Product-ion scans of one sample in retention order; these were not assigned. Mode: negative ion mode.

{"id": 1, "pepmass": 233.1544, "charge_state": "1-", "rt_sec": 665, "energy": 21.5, "m_z": [53.0595,61.9828,83.0485,105.9675,124.9907,126.8945,159.0648,184.9747,216.0036,233.1540], "int": [0.01,0.01,0.01,0.01,0.01,0.01,0.02,0.01,0.01,1.00]}

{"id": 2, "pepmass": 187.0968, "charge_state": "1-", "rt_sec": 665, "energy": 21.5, "m_z": [59.0123,99.9244,113.9249,115.9193,125.0959,126.0992,140.8922,142.8970,143.0692,143.8976,158.8914,159.8928,169.0857,187.0968], "int": [0.02,0.02,0.03,0.02,0.45,0.04,0.02,0.10,0.02,0.08,0.07,0.14,0.02,1.00]}

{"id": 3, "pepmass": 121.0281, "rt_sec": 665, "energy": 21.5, "m_z": [53.0502,63.9235,64.9163,94.0283,121.0281], "int": [0.02,0.02,0.02,0.04,1.00]}

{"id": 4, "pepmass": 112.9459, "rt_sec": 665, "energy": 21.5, "m_z": [59.0487,68.9942], "int": [0.01,1.00]}

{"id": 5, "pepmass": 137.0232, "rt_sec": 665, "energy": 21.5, "m_z": [93.0331,96.0089,108.0199,137.0231], "int": [1.00,0.12,0.19,0.98]}

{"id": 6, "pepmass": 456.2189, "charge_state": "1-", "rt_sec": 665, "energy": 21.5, "m_z": [58.9078,70.0751,99.9242,100.9322,115.9192,115.9261,144.9220,153.8866,253.7746,411.2207], "int": [0.07,0.70,0.53,0.20,0.35,0.06,0.38,0.06,0.07,1.00]}

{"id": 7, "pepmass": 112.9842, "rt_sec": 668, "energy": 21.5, "m_z": [59.0487,68.9942,71.0591,112.9842], "int": [0.01,1.00,0.01,0.08]}

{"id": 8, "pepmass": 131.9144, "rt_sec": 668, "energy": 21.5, "m_z": [99.9243,100.9321,115.9193], "int": [0.07,0.06,1.00]}

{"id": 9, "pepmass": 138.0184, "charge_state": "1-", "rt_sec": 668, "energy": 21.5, "m_z": [108.0200,111.0070,138.0183], "int": [0.11,0.04,1.00]}

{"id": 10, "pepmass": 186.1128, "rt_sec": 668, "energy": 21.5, "m_z": [86.0229,97.0642,125.0958,139.8886,142.8968,158.8923,186.1126], "int": [0.02,0.03,0.68,0.03,0.11,0.20,1.00]}

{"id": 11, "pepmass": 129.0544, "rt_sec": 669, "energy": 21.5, "m_z": [63.9377,84.9368,85.0281,92.9618,97.0985,99.9242,129.0548], "int": [0.26,0.28,1.00,0.25,0.29,0.95,0.51]}

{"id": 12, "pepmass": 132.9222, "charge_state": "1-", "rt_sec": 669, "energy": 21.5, "m_z": [100.9322,115.9193,116.9193,132.9221], "int": [0.09,1.00,0.05,0.22]}

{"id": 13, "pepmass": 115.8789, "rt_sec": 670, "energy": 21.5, "m_z": [99.9243,115.8774], "int": [1.00,0.05]}

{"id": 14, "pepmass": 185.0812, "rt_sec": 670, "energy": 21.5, "m_z": [125.0957,140.8987,141.0907,156.8936,185.0812], "int": [0.26,0.67,1.00,0.94,0.76]}

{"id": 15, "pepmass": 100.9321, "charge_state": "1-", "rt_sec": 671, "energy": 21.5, "m_z": [99.9243,100.8979,100.9245,100.9321], "int": [0.31,0.01,0.32,1.00]}

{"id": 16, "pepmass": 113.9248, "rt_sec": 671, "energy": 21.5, "m_z": [59.0486,68.9942,69.9976,97.9299,99.9705,113.9249], "int": [0.02,0.73,0.69,0.11,0.02,1.00]}

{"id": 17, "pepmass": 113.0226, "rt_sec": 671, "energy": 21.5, "m_z": [59.0488,68.9942], "int": [0.01,1.00]}

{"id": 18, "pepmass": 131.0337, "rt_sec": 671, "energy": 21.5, "m_z": [84.0505,85.0643,87.0436,99.9243,113.9247,131.0342], "int": [0.10,0.29,0.72,0.37,1.00,0.31]}

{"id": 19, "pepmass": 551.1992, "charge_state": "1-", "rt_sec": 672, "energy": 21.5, "m_z": [68.9943,70.9898,70.9940,77.9117,112.9842,162.9970,184.1337,208.0873,335.3857], "int": [0.09,0.04,0.12,0.03,1.00,0.03,0.03,0.03,0.03]}

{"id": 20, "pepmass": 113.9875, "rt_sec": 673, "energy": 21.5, "m_z": [56.0304,68.9942,69.9976,70.8928,97.9296,113.9876], "int": [0.03,1.00,0.82,0.13,0.10,0.17]}

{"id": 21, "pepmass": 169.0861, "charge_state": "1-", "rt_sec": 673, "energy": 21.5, "m_z": [54.9042,71.0486,73.9292,97.0646,125.0591,125.0959,169.0859], "int": [0.04,0.09,0.04,0.08,0.12,1.00,0.41]}

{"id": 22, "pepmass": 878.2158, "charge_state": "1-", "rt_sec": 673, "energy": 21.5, "m_z": [91.0205,92.0198,96.9585,149.0080,165.0399,166.0408,223.0278,224.0281,239.0590,240.0597,297.0475,582.0386,688.8947,781.7290], "int": [1.00,0.10,0.08,0.10,0.94,0.11,0.73,0.25,0.69,0.23,0.15,0.07,0.08,0.07]}

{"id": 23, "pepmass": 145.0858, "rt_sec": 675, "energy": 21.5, "m_z": [79.9965,83.0488,99.0800,99.9242,100.9321,101.0594,101.9324,111.0953,115.9193,116.9194,116.9273,145.0858], "int": [0.01,0.10,0.05,0.04,0.40,0.09,0.04,0.01,1.00,0.11,0.04,0.08]}

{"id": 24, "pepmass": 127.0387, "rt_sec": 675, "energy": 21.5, "m_z": [55.0498,70.8984,83.0487,127.0387], "int": [0.16,1.00,0.35,0.23]}

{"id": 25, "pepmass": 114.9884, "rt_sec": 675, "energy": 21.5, "m_z": [68.9942,71.0047,71.0089,71.0488,75.9362,97.9300,99.9243], "int": [0.33,0.16,0.10,0.07,0.04,0.15,1.00]}

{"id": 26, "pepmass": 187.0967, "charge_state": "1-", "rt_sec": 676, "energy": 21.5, "m_z": [59.0123,83.9195,92.8578,110.0952,125.0958,126.0991,142.8970,143.0703,143.8977,158.8922,159.8927,169.0855,187.0968], "int": [0.02,0.02,0.01,0.01,0.49,0.03,0.05,0.02,0.08,0.09,0.13,0.02,1.00]}

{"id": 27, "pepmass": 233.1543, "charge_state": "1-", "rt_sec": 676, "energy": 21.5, "m_z": [57.0032,83.0485,159.0650,233.1539], "int": [0.01,0.02,0.01,1.00]}

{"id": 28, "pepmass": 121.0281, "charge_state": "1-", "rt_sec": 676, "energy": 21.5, "m_z": [52.2646,60.5541,70.5998,71.1956,71.1996,72.2591,94.0282,121.0281], "int": [0.03,0.03,0.03,0.06,0.06,0.03,0.06,1.00]}

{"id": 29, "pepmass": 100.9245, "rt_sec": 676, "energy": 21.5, "m_z": [57.0329,100.9246], "int": [0.04,1.00]}

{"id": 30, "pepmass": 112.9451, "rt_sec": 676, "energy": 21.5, "m_z": [59.0488,68.9942], "int": [0.01,1.00]}

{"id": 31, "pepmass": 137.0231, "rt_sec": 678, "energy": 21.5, "m_z": [65.9113,93.0332,125.0593,137.0230], "int": [0.15,1.00,0.19,0.96]}

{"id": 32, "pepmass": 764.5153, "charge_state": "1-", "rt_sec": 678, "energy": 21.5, "m_z": [84.9496,168.0421,224.0692,277.2172,279.2328,484.2817,486.2968,502.2932,504.3096,764.5234], "int": [0.02,0.02,0.01,1.00,0.81,0.01,0.01,0.04,0.07,0.42]}

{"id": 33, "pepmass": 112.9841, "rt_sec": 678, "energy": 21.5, "m_z": [59.0487,68.9942,71.0591,112.9842], "int": [0.01,1.00,0.01,0.10]}

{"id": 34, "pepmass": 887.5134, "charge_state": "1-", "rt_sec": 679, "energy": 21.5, "m_z": [68.9942,71.0918,112.9842,339.0045,513.6747,788.5558], "int": [0.16,0.05,1.00,0.01,0.01,0.01]}

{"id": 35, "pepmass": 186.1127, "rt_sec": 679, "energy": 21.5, "m_z": [94.8624,125.0959,142.0944,142.8971,158.8920,169.0865,186.1126], "int": [0.03,0.75,0.04,0.07,0.11,0.05,1.00]}

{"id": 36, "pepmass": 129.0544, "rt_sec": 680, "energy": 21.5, "m_z": [85.0280,99.9243,101.0228,101.9979,129.0543], "int": [1.00,0.30,0.43,0.23,0.37]}

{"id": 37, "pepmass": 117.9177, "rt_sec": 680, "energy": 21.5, "m_z": [51.0389,99.9243,100.9243,117.9177], "int": [0.03,1.00,0.11,0.36]}

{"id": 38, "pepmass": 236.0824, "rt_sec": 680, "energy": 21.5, "m_z": [91.9300,103.9188,107.9243,135.9925,143.1415,174.0090,176.0246,178.0399,236.0833], "int": [0.20,0.40,0.12,0.14,0.11,0.26,0.56,1.00,0.25]}

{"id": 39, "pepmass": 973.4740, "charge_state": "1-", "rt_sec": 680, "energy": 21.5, "m_z": [90.9319,91.9297,102.9320,146.9220,147.9196,148.9371,149.9356,192.9280,193.9258,288.9569,312.1417,392.3604,575.5322,893.7255], "int": [0.11,0.13,0.04,0.32,0.19,0.06,1.00,0.29,0.70,0.03,0.03,0.03,0.04,0.03]}

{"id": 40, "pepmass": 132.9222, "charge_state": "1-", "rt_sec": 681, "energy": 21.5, "m_z": [100.9320,115.9193,116.9195,116.9267,132.9221], "int": [0.06,1.00,0.05,0.01,0.19]}

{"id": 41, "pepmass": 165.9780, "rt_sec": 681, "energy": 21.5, "m_z": [52.9924,75.0602,78.9613,92.1021,105.0368,165.9779], "int": [0.02,0.02,0.02,0.02,0.02,1.00]}

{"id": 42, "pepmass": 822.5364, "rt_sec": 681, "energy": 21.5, "m_z": [118.9979,123.9326,277.2173,278.2209,279.2237,280.2265,375.1546,382.2346,505.4301,762.5074], "int": [0.07,0.06,1.00,0.92,0.47,0.16,0.09,0.08,0.09,0.16]}

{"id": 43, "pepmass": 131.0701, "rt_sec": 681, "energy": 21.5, "m_z": [85.0641,87.0434,99.9243,113.9249,131.0700], "int": [0.42,0.79,0.26,1.00,0.86]}

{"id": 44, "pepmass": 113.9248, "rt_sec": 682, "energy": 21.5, "m_z": [55.9542,68.9942,69.9976,70.0286,97.9300,113.9248], "int": [0.04,0.70,0.75,0.06,0.11,1.00]}

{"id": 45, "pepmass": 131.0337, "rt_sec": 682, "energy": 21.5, "m_z": [71.0567,85.0644,87.0436,99.9241,113.9245,131.0335], "int": [0.63,0.27,1.00,0.14,0.69,0.41]}

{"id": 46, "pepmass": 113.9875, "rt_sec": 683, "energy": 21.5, "m_z": [68.9942,69.9976,70.8928,97.9297,113.9877], "int": [1.00,0.87,0.25,0.11,0.20]}

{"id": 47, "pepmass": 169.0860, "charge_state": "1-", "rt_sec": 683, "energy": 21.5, "m_z": [56.0138,70.9330,70.9372,71.0486,93.9886,97.0644,116.0793,123.0800,125.0596,125.0958,160.8438,169.0859], "int": [0.04,0.07,0.22,0.07,0.06,0.08,0.05,0.05,0.14,1.00,0.05,0.41]}

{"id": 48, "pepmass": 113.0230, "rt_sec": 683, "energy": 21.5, "m_z": [59.0487,68.9942], "int": [0.01,1.00]}

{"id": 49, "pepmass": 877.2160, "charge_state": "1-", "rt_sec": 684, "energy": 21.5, "m_z": [91.0205,96.9584,149.0076,165.0397,178.0358,223.0278,239.0593,297.0468,313.0788,408.2845,416.4421,528.0954,816.3174], "int": [1.00,0.17,0.04,0.89,0.03,0.95,0.88,0.11,0.09,0.05,0.04,0.04,0.05]}

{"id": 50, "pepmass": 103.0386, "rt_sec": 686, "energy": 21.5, "m_z": [57.0330,59.0487,100.9244,103.0385], "int": [1.00,0.25,0.17,0.41]}

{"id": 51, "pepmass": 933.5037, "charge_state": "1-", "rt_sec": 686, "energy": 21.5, "m_z": [100.9322,112.9612,115.9193,116.9265,158.9743,233.8931,252.9422,627.1985], "int": [0.26,0.01,0.60,0.02,1.00,0.02,0.02,0.02]}

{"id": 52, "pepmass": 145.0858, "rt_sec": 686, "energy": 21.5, "m_z": [54.0629,83.0488,99.0800,99.9247,100.9321,101.0594,101.9323,115.9193,116.9194,116.9272,145.0860], "int": [0.01,0.10,0.05,0.03,0.42,0.12,0.04,1.00,0.12,0.05,0.07]}

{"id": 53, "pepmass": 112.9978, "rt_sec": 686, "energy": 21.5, "m_z": [59.0487,68.9942], "int": [0.01,1.00]}

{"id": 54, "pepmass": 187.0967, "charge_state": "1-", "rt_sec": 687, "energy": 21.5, "m_z": [65.9556,113.9248,116.9272,125.0959,126.0990,130.1347,142.8970,143.0703,143.1068,143.8975,158.8920,159.8930,169.0857,187.0968], "int": [0.01,0.01,0.02,0.46,0.02,0.01,0.05,0.02,0.02,0.08,0.09,0.12,0.02,1.00]}

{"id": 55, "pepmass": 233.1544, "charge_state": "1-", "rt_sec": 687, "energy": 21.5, "m_z": [50.0194,83.0486,159.0649,188.9412,233.1541], "int": [0.01,0.01,0.02,0.02,1.00]}

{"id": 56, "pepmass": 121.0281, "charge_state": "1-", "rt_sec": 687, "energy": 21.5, "m_z": [51.6359,71.1961,84.8812,94.0285,121.0281], "int": [0.03,0.11,0.02,0.05,1.00]}

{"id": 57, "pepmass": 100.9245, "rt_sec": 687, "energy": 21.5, "m_z": [83.9187,100.9245], "int": [0.03,1.00]}

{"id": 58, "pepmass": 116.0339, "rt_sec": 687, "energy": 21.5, "m_z": [73.0279,99.9243,100.9246], "int": [0.06,1.00,0.05]}

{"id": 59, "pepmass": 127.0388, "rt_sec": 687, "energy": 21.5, "m_z": [52.2166,53.7173,69.3773,70.3174,70.3216,79.6839,83.0486,106.8245,127.0380], "int": [0.16,0.17,0.17,1.00,0.41,0.20,0.34,0.17,0.25]}

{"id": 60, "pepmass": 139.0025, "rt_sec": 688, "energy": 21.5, "m_z": [78.9570,102.8760,111.0074,139.0035], "int": [0.41,0.33,1.00,0.89]}

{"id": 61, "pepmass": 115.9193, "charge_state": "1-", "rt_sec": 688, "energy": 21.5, "m_z": [99.9243,115.9193], "int": [0.12,1.00]}

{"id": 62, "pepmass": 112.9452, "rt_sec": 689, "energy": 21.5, "m_z": [59.0487,68.9942], "int": [0.01,1.00]}

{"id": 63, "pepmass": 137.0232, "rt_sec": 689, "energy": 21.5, "m_z": [70.0734,88.9465,93.0331,117.0966,137.0231], "int": [1.00,0.09,0.56,0.10,0.64]}

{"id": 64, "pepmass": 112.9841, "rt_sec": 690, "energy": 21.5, "m_z": [59.0487,68.9942,71.0581,112.9842], "int": [0.02,1.00,0.01,0.10]}

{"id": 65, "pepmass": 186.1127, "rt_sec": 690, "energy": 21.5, "m_z": [97.0640,125.0958,129.0547,142.8967,143.0698,143.1064,158.8918,169.0861,186.1126], "int": [0.03,0.61,0.02,0.09,0.02,0.04,0.10,0.03,1.00]}

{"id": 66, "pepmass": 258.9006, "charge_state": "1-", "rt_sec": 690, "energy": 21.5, "m_z": [71.0880,71.0922,91.0963,99.9243,174.0427,200.8581], "int": [0.04,0.10,0.02,0.04,0.02,1.00]}

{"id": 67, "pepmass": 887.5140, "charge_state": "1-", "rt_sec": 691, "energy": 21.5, "m_z": [68.9943,112.9842,166.8069,175.1076,212.0813,299.9570,371.2377,800.5776], "int": [0.13,1.00,0.02,0.02,0.02,0.02,0.03,0.03]}

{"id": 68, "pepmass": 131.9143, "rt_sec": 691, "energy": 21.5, "m_z": [99.9245,100.9321,115.9193,118.1231], "int": [0.05,0.06,1.00,0.01]}

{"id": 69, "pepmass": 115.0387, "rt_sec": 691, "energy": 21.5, "m_z": [59.0121,68.9942,71.0121,74.9576,97.9299,99.9243,112.0175,115.0392], "int": [0.03,0.26,0.03,0.02,0.12,1.00,0.02,0.03]}

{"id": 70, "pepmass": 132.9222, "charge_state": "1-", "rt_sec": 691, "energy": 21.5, "m_z": [100.9320,115.9193,116.9193,132.9221], "int": [0.07,1.00,0.06,0.21]}

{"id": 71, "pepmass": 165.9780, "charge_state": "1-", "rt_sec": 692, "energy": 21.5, "m_z": [75.9652,123.0063,165.9780], "int": [0.02,0.02,1.00]}

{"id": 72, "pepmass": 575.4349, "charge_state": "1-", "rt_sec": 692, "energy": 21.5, "m_z": [63.9388,241.2169,323.7404,333.2102,333.2477,522.7283,575.4347], "int": [0.05,0.08,0.02,0.34,0.03,0.02,1.00]}

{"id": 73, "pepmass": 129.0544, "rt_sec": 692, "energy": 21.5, "m_z": [84.9835,85.0280,99.9241,101.0230,116.0934,129.0542], "int": [0.20,1.00,0.83,0.32,0.20,0.45]}

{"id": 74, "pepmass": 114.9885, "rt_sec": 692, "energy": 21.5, "m_z": [68.9942,69.0782,71.0485,79.9277,97.9300,98.9532,99.9243,114.9880], "int": [0.28,0.02,0.04,0.02,0.13,0.02,1.00,0.03]}

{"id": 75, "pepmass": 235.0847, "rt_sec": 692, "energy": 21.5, "m_z": [90.9320,102.9321,103.9188,135.9154,145.0156,146.9585], "int": [0.56,0.35,0.58,0.21,1.00,0.44]}

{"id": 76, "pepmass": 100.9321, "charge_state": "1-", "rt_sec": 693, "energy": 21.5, "m_z": [64.9853,69.0395,69.0437,100.9321], "int": [0.01,0.07,0.06,1.00]}

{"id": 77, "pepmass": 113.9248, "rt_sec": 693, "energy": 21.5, "m_z": [52.9928,59.0486,68.9942,69.9975,74.0867,93.0848,97.9295,113.9248], "int": [0.02,0.02,0.65,0.59,0.01,0.01,0.10,1.00]}

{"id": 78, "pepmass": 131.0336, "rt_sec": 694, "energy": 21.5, "m_z": [70.9908,85.0644,87.0436,99.9242,113.0234,113.9248,131.0338], "int": [0.39,0.22,0.53,0.36,0.08,1.00,0.28]}

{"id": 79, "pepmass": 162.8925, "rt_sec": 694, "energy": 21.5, "m_z": [118.9228,118.9913,119.0489,162.8923], "int": [0.06,0.09,0.08,1.00]}

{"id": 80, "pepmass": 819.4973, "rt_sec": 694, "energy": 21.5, "m_z": [91.0526,91.0587,223.0007,235.0811,241.0113,241.2179,253.0921,277.1860,277.2171,279.2318,377.2088,539.2625,609.4289,819.5023], "int": [0.02,0.05,0.01,0.02,0.04,0.03,0.04,0.02,0.64,0.04,0.05,0.04,0.01,1.00]}

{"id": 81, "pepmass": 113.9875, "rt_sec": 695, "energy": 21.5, "m_z": [59.0486,68.9942,69.9976,71.0829,97.9298,113.9874], "int": [0.05,1.00,0.85,0.02,0.17,0.16]}

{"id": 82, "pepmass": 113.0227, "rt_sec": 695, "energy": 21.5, "m_z": [59.0487,68.9942,70.8933], "int": [0.01,1.00,0.01]}

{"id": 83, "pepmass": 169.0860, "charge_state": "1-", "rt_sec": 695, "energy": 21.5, "m_z": [71.0120,71.0484,87.9507,97.0643,125.0592,125.0958,169.0859], "int": [0.05,0.10,0.04,0.08,0.07,1.00,0.49]}

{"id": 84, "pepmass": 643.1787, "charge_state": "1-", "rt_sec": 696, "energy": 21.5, "m_z": [80.1011,100.9322,115.9193,158.9743,258.8977,342.8143,434.8000,615.9159], "int": [0.03,0.17,0.46,1.00,0.03,0.03,0.03,0.03]}

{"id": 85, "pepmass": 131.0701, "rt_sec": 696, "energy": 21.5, "m_z": [85.0644,87.0438,99.9242,113.0226,113.9248,131.0699], "int": [0.22,0.56,0.40,0.08,1.00,0.42]}

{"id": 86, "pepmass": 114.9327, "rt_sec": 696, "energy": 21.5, "m_z": [65.8970,68.9942,80.8755,93.8858,97.9299,99.9243,114.9327], "int": [0.02,0.27,0.02,0.02,0.13,0.65,1.00]}

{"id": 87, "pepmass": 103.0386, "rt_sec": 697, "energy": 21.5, "m_z": [57.0330,59.0487,73.8810,100.9243,103.0388], "int": [1.00,0.23,0.09,0.36,0.45]}

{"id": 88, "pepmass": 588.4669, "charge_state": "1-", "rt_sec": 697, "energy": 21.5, "m_z": [63.0889,63.8984,70.9995,71.0260,397.2191,530.9929,588.4665], "int": [0.02,0.02,0.02,0.08,0.02,0.02,1.00]}

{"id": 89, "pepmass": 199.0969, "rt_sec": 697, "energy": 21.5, "m_z": [56.9250,69.0030,69.0071,96.9248,99.9238,110.9417,137.0957,142.1688,155.1068,156.8945,166.8899,199.0969], "int": [0.04,1.00,0.13,0.07,0.04,0.08,0.08,0.04,0.24,0.13,0.06,0.33]}

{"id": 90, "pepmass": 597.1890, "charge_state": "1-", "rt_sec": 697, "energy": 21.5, "m_z": [100.9318,112.9841,115.9193,158.9743,407.4810], "int": [0.22,0.16,0.56,1.00,0.05]}

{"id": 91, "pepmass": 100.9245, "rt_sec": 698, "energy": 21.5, "m_z": [83.9292,100.9245], "int": [0.02,1.00]}

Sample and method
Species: Solanum lycopersicum
Mass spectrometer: Thermo Q Exactive Plus Orbitrap
Study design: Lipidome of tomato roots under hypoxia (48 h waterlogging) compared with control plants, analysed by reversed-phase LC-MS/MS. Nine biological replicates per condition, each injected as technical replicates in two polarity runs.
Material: roots
Extract: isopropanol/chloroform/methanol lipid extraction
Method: C30 reversed phase, negative mode
Treatment: hypoxia (48 h waterlogging)
Strain: Moneymaker
Title: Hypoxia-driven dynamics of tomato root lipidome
